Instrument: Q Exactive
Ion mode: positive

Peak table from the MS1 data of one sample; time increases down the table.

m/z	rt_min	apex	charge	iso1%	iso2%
246.061	10.88	5.6e4	-	-	-
345.043	10.88	5.6e4	-	-	-
462.066	10.88	5.2e4	-	-	-
313.029	10.91	1.8e5	-	-	-
150.998	10.91	5.4e4	-	-	-
988.313	10.94	7.5e4	-	-	-
710.035	10.96	6.8e4	-	-	-
996.509	10.96	4.8e4	-	-	-
725.925	10.99	6.8e4	-	-	-
551.954	10.99	5.4e4	-	-	-
706.938	10.99	4.7e4	-	-	-
567.969	11.01	9.2e4	-	-	-
370.134	11.01	5.3e4	-	-	-
996.406	11.01	4.7e4	-	-	-
618.072	11.04	4.3e5	-	-	-
706.224	11.04	3.8e5	-	-	-
618.197	11.04	3.1e5	-	-	-
706.510	11.04	2.5e5	-	-	-
383.115	11.04	2.2e5	-	-	-
627.948	11.04	2.1e5	1	27	45
380.111	11.04	1.5e5	-	-	-
823.427	11.04	1.1e5	3	125	-
291.047	11.04	7.5e4	-	-	-
987.912	11.04	5.9e4	-	-	-
97.991	11.04	4.3e4	-	-	-
227.054	11.04	4.2e4	-	-	-
464.115	11.04	4.1e4	-	-	-
342.102	11.06	3.1e5	1	15	11
617.822	11.06	3.0e5	-	-	-
191.066	11.06	2.4e5	-	-	-
766.775	11.06	2.3e5	-	-	-
261.071	11.06	2.2e5	-	-	-
413.103	11.06	8.8e4	-	-	-
173.056	11.06	8.3e4	-	-	-
712.150	11.06	8.1e4	-	-	-
906.279	11.06	6.3e4	-	-	-
259.044	11.06	5.7e4	-	-	-
212.105	11.06	5.5e4	-	-	-
831.673	11.06	5.0e4	3	220	-
711.862	11.06	4.7e4	-	-	-
184.139	11.06	4.4e4	-	-	-
706.081	11.09	4.3e5	-	-	-
705.938	11.09	2.8e5	-	-	-
525.030	11.09	1.3e5	-	-	-
617.696	11.09	1.2e5	1	51	-
705.794	11.09	1.1e5	-	-	-
266.088	11.09	1.0e5	-	-	-
546.999	11.09	9.3e4	1	43	51
589.010	11.09	8.7e4	-	-	-
139.018	11.09	8.7e4	-	-	-
324.092	11.09	8.3e4	-	-	-
278.087	11.09	8.3e4	-	-	-
533.964	11.09	6.4e4	-	-	-
988.512	11.09	6.0e4	-	-	-
574.991	11.09	5.8e4	-	-	-
346.124	11.09	4.7e4	-	-	-
182.045	11.09	4.6e4	-	-	-
617.947	11.11	4.5e5	2	40	-
463.112	11.11	1.9e5	-	-	-
484.129	11.11	1.3e5	-	-	-
172.116	11.11	1.0e5	-	-	-
706.797	11.11	8.8e4	-	-	-
560.925	11.11	8.2e4	-	-	-
231.061	11.11	8.2e4	-	-	-
768.005	11.11	7.8e4	-	-	-
988.113	11.11	7.5e4	-	-	-
831.755	11.11	6.8e4	-	-	-
200.055	11.11	6.5e4	-	-	-
382.097	11.11	5.7e4	-	-	-
305.050	11.11	5.6e4	-	-	-
527.024	11.11	4.8e4	-	-	-
81.998	11.11	4.5e4	-	-	-
545.960	11.11	4.4e4	-	-	-
249.060	11.11	4.2e4	-	-	-
142.086	11.11	4.1e4	-	-	-
291.082	11.11	4.1e4	-	-	-
348.070	11.14	3.4e5	1	12	27
174.040	11.14	2.4e5	-	-	-
333.045	11.14	1.8e5	-	-	-
906.098	11.14	1.5e5	-	-	-
905.734	11.14	1.2e5	-	-	-
200.040	11.14	1.1e5	-	-	-
753.970	11.14	1.0e5	-	-	-
823.928	11.14	1.0e5	-	-	-
759.974	11.14	9.7e4	1	41	57
165.051	11.14	8.3e4	-	-	-
144.029	11.14	7.7e4	-	-	-
294.082	11.14	6.4e4	-	-	-
257.044	11.14	6.1e4	-	-	-
349.087	11.14	6.1e4	-	-	-
426.090	11.14	5.9e4	-	-	-
410.122	11.14	5.7e4	-	-	-
313.051	11.14	5.2e4	-	-	-
189.051	11.14	4.1e4	-	-	-
272.037	11.14	4.1e4	-	-	-
246.985	11.16	4.1e5	-	-	-
830.507	11.16	3.5e5	-	-	-
830.341	11.16	2.4e5	2	79	-
830.257	11.16	2.3e5	3	184	-
905.826	11.16	1.8e5	-	-	-
190.035	11.16	1.7e5	-	-	-
225.072	11.16	1.7e5	-	-	-
905.916	11.16	1.5e5	-	-	-
208.045	11.16	1.3e5	-	-	-
618.573	11.16	1.2e5	-	-	-
137.059	11.16	1.0e5	-	-	-
766.544	11.16	1.0e5	-	-	-
191.019	11.16	9.7e4	-	-	-
619.822	11.16	8.1e4	-	-	-
439.020	11.16	5.1e4	-	-	-
912.003	11.16	5.0e4	-	-	-
216.018	11.16	5.0e4	-	-	-
254.087	11.16	4.8e4	-	-	-
563.922	11.16	4.8e4	-	-	-
276.071	11.16	4.8e4	-	-	-
364.098	11.16	4.3e4	-	-	-
584.088	11.18	4.4e5	-	-	-
706.367	11.18	3.4e5	-	-	-
830.424	11.18	3.1e5	3	98	-
239.139	11.18	2.9e5	1	15	-
618.322	11.18	2.6e5	-	-	-
207.061	11.18	1.6e5	-	-	-
340.087	11.18	1.5e5	-	-	-
831.008	11.18	1.4e5	-	-	-
766.930	11.18	1.4e5	-	-	-
708.366	11.18	1.2e5	-	-	-
619.946	11.18	8.9e4	-	-	-
601.952	11.18	7.8e4	-	-	-
826.759	11.18	7.4e4	-	-	-
241.067	11.18	6.9e4	-	-	-
454.997	11.18	6.6e4	-	-	-
824.261	11.18	6.1e4	-	-	-
288.071	11.18	5.6e4	-	-	-
351.103	11.18	4.9e4	-	-	-
97.027	11.18	4.3e4	-	-	-
741.037	11.18	4.1e4	-	-	-
585.086	11.21	3.0e5	1	22	-
481.123	11.21	2.3e5	1	19	-
441.067	11.21	2.2e5	-	-	-
766.852	11.21	1.7e5	-	-	-
620.071	11.21	1.5e5	-	-	-
708.509	11.21	7.9e4	-	-	-
97.029	11.21	7.7e4	-	-	-
741.988	11.21	7.5e4	-	-	-
351.067	11.21	7.1e4	-	-	-
827.005	11.21	4.5e4	-	-	-
193.134	11.21	4.1e4	-	-	-
405.009	11.23	4.9e5	-	-	-
334.076	11.23	4.3e5	1	16	-
422.035	11.23	3.4e5	-	-	-
406.005	11.23	3.1e5	1	14	-
366.096	11.23	2.3e5	-	-	-
176.038	11.23	2.1e5	-	-	-
369.100	11.23	1.7e5	-	-	-
261.060	11.23	1.0e5	-	-	-
190.107	11.23	1.0e5	-	-	-
476.034	11.23	8.7e4	-	-	-
279.071	11.23	8.2e4	-	-	-
249.071	11.23	8.0e4	-	-	-
767.084	11.23	8.0e4	-	-	-
289.114	11.23	6.8e4	-	-	-
274.014	11.23	6.5e4	-	-	-
356.058	11.23	6.1e4	-	-	-
195.977	11.23	4.0e4	-	-	-
364.065	11.26	2.2e5	-	-	-
423.032	11.26	2.0e5	1	17	-
458.023	11.26	9.1e4	-	-	-
906.280	11.26	8.4e4	-	-	-
589.044	11.26	8.1e4	1	60	-
296.097	11.26	7.4e4	-	-	-
996.408	11.26	5.9e4	-	-	-
126.055	11.26	5.7e4	-	-	-
280.136	11.26	4.7e4	-	-	-
426.991	11.26	4.4e4	-	-	-
823.594	11.28	1.4e5	-	-	-
706.654	11.28	1.3e5	-	-	-
620.196	11.28	8.6e4	-	-	-
907.370	11.28	7.8e4	-	-	-
620.322	11.28	6.2e4	-	-	-
74.023	11.31	4.7e5	-	-	-
906.189	11.31	1.6e5	-	-	-
538.084	11.31	5.2e4	-	-	-
365.061	11.31	4.5e4	-	-	-
141.066	11.31	4.4e4	-	-	-
303.047	11.33	4.6e5	1	9	-
194.085	11.33	1.4e5	-	-	-
84.044	11.33	1.4e5	-	-	-
767.006	11.33	1.2e5	-	-	-
201.064	11.33	1.1e5	-	-	-
244.190	11.33	9.6e4	-	-	-
321.058	11.33	9.4e4	-	-	-
292.118	11.33	8.4e4	-	-	-
766.468	11.33	8.1e4	-	-	-
905.642	11.33	7.0e4	-	-	-
178.110	11.33	6.6e4	-	-	-
367.056	11.33	6.3e4	-	-	-
228.123	11.33	5.7e4	-	-	-
529.986	11.36	3.7e5	-	-	-
382.078	11.36	1.7e5	-	-	-
906.007	11.36	1.5e5	-	-	-
766.698	11.36	1.4e5	-	-	-
343.039	11.36	1.2e5	-	-	-
222.108	11.36	1.1e5	-	-	-
261.037	11.36	6.8e4	-	-	-
530.133	11.36	6.1e4	-	-	-
228.232	11.36	5.2e4	-	-	-
825.754	11.36	4.6e4	-	-	-
744.082	11.38	3.1e5	1	25	-
131.045	11.38	3.0e5	-	-	-
132.042	11.38	2.9e5	-	-	-
830.674	11.38	2.7e5	-	-	-
135.042	11.38	1.1e5	-	-	-
319.113	11.38	7.5e4	-	-	-
281.099	11.38	6.9e4	-	-	-
381.082	11.38	5.5e4	-	-	-
745.992	11.38	5.3e4	-	-	-
163.075	11.38	4.9e4	-	-	-
237.169	11.38	4.2e4	-	-	-
279.093	11.38	4.0e4	-	-	-
216.003	11.41	3.2e5	-	-	-
707.012	11.41	2.3e5	1	58	43
157.061	11.41	1.7e5	-	-	-
706.014	11.41	1.6e5	-	-	-
223.105	11.41	1.1e5	-	-	-
313.143	11.41	9.3e4	-	-	-
831.840	11.41	8.8e4	-	-	-
906.371	11.41	8.2e4	-	-	-
200.067	11.41	7.9e4	-	-	-
831.923	11.41	7.8e4	-	-	-
884.055	11.41	5.0e4	-	-	-
376.060	11.41	4.9e4	-	-	-
431.102	11.43	4.5e5	1	10	-
376.072	11.43	3.6e5	-	-	-
215.006	11.43	2.6e5	-	-	-
434.105	11.43	2.4e5	-	-	-
134.050	11.43	1.8e5	-	-	-
177.059	11.43	1.4e5	-	-	-
70.029	11.43	1.1e5	-	-	-
531.981	11.43	9.8e4	-	-	-
241.056	11.43	8.7e4	-	-	-
462.978	11.43	7.0e4	-	-	-
178.112	11.43	6.8e4	-	-	-
177.113	11.43	6.6e4	-	-	-
649.176	11.43	5.6e4	-	-	-
151.097	11.43	5.0e4	-	-	-
184.108	11.43	4.2e4	-	-	-
710.648	11.46	2.2e5	-	-	-
827.754	11.46	2.1e5	-	-	-
621.568	11.46	2.0e5	-	-	-
134.041	11.46	2.0e5	-	-	-
375.075	11.46	1.9e5	-	-	-
178.041	11.46	1.5e5	-	-	-
766.622	11.46	1.5e5	-	-	-
710.792	11.46	1.4e5	-	-	-
364.113	11.46	1.3e5	-	-	-
203.150	11.46	1.1e5	-	-	-
175.071	11.46	1.1e5	-	-	-
134.004	11.46	9.7e4	-	-	-
994.307	11.46	9.2e4	-	-	-
134.038	11.46	8.3e4	-	-	-
829.090	11.46	8.2e4	-	-	-
178.038	11.46	7.5e4	-	-	-
177.985	11.46	6.5e4	-	-	-
222.011	11.46	5.7e4	-	-	-
392.969	11.46	4.4e4	-	-	-
449.077	11.46	4.3e4	-	-	-
710.505	11.48	3.7e5	-	-	-
156.027	11.48	2.7e5	-	-	-
828.756	11.48	2.5e5	-	-	-
993.706	11.48	2.4e5	1	14	-
362.119	11.48	2.2e5	-	-	-
993.906	11.48	1.9e5	-	-	-
375.114	11.48	1.9e5	-	-	-
377.069	11.48	1.8e5	-	-	-
484.276	11.48	1.7e5	-	-	-
994.106	11.48	1.4e5	-	-	-
84.044	11.48	1.2e5	-	-	-
226.180	11.48	1.1e5	-	-	-
708.223	11.48	8.4e4	-	-	-
831.090	11.48	8.3e4	-	-	-
360.113	11.48	6.9e4	-	-	-
240.059	11.48	6.9e4	-	-	-
831.756	11.48	5.3e4	3	186	-
152.047	11.48	5.3e4	-	-	-
78.896	11.48	4.7e4	-	-	-
827.921	11.51	4.0e5	3	136	-
828.922	11.51	1.4e5	-	-	-
365.069	11.51	8.6e4	-	-	-
429.036	11.51	7.7e4	-	-	-
262.139	11.51	5.1e4	-	-	-
336.055	11.51	4.8e4	-	-	-
472.074	11.53	1.8e5	-	-	-
290.145	11.53	9.8e4	-	-	-
177.112	11.53	4.7e4	-	-	-
621.317	11.56	3.1e5	2	47	-
993.505	11.56	3.0e5	1	20	-
709.647	11.56	2.9e5	-	-	-
621.443	11.56	2.8e5	-	-	-
828.589	11.56	2.7e5	-	-	-
621.192	11.56	2.1e5	-	-	-
993.305	11.56	2.0e5	-	-	-
205.082	11.56	1.1e5	-	-	-
631.169	11.56	1.0e5	-	-	-
287.087	11.56	9.9e4	-	-	-
404.025	11.56	9.5e4	-	-	-
993.104	11.56	8.3e4	-	-	-
165.051	11.56	5.0e4	-	-	-
158.045	11.56	4.9e4	-	-	-
480.989	11.56	4.3e4	-	-	-
823.592	11.56	4.0e4	-	-	-
828.422	11.58	4.2e5	-	-	-
343.053	11.58	2.4e5	1	16	-
350.155	11.58	1.6e5	-	-	-
363.150	11.58	1.5e5	-	-	-
131.047	11.58	5.2e4	-	-	-
406.019	11.58	4.4e4	-	-	-
240.142	11.58	4.0e4	-	-	-
131.047	11.60	5.7e4	-	-	-
623.442	11.60	4.4e4	-	-	-
254.087	11.60	4.2e4	-	-	-
324.092	11.60	4.0e4	-	-	-
621.693	11.63	1.4e5	-	-	-
263.087	11.63	7.9e4	-	-	-
405.022	11.63	7.6e4	-	-	-
996.505	11.63	5.6e4	-	-	-
249.071	11.66	9.4e4	-	-	-
469.001	11.66	9.2e4	-	-	-
408.106	11.66	8.7e4	-	-	-
996.705	11.66	8.3e4	-	-	-
414.950	11.66	5.1e4	-	-	-
759.975	11.66	4.9e4	-	-	-
461.996	11.66	4.7e4	-	-	-
350.072	11.66	4.4e4	-	-	-
246.985	11.68	5.0e5	-	-	-
447.018	11.68	4.4e5	1	15	-
446.022	11.68	1.3e5	-	-	-
621.067	11.68	7.9e4	-	-	-
410.073	11.68	5.7e4	-	-	-
190.035	11.68	5.1e4	-	-	-
388.087	11.68	4.7e4	-	-	-
462.992	11.71	2.0e5	1	20	-
225.072	11.71	6.4e4	-	-	-
181.008	11.73	4.7e5	1	5	-
394.091	11.73	1.1e5	-	-	-
268.967	11.73	8.6e4	-	-	-
196.982	11.73	8.6e4	-	-	-
355.027	11.73	5.9e4	-	-	-
313.064	11.73	5.8e4	-	-	-
746.098	11.73	5.7e4	-	-	-
334.984	11.73	5.3e4	-	-	-
412.962	11.73	5.0e4	-	-	-
408.006	11.73	4.9e4	-	-	-
291.082	11.73	4.7e4	-	-	-
231.061	11.73	4.7e4	-	-	-
498.971	11.73	4.1e4	-	-	-
252.993	11.76	4.3e5	1	7	-
338.071	11.76	2.2e5	1	12	-
482.997	11.76	1.4e5	-	-	-
330.029	11.76	1.4e5	-	-	-
711.932	11.76	7.9e4	1	51	-
351.066	11.76	7.7e4	-	-	-
295.051	11.76	5.0e4	-	-	-
164.060	11.76	4.9e4	-	-	-
395.085	11.76	4.6e4	-	-	-
232.043	11.76	4.0e4	-	-	-
290.098	11.78	2.3e5	1	15	-
362.062	11.78	1.2e5	-	-	-
343.084	11.78	1.1e5	-	-	-
311.112	11.78	1.1e5	-	-	-
623.317	11.78	5.8e4	-	-	-
766.698	11.78	4.5e4	-	-	-
215.066	11.78	4.2e4	-	-	-
906.190	11.78	4.1e4	-	-	-
322.069	11.78	4.0e4	-	-	-
162.998	11.78	4.0e4	-	-	-
712.218	11.81	2.2e5	-	-	-
308.109	11.81	4.0e4	-	-	-
284.098	11.81	4.0e4	-	-	-
712.361	11.83	1.9e5	-	-	-
829.088	11.83	5.2e4	-	-	-
238.038	11.86	2.0e5	-	-	-
712.075	11.86	1.5e5	-	-	-
270.148	11.88	1.8e5	-	-	-
164.103	11.88	1.1e5	-	-	-
712.647	11.88	1.0e5	-	-	-
344.108	11.88	7.0e4	-	-	-
712.790	11.88	6.8e4	-	-	-
172.024	11.88	5.8e4	-	-	-
179.048	11.88	4.9e4	-	-	-
250.051	11.88	4.8e4	-	-	-
831.255	11.91	7.4e4	-	-	-
996.906	11.91	6.0e4	-	-	-
712.504	11.93	1.4e5	-	-	-
231.043	11.93	8.1e4	-	-	-
997.107	11.93	4.7e4	-	-	-
174.998	11.93	4.2e4	-	-	-
651.114	11.96	9.7e4	1	30	21
70.570	11.96	4.6e4	-	-	-
262.050	11.99	3.2e5	-	-	-
669.078	11.99	2.6e5	1	24	55
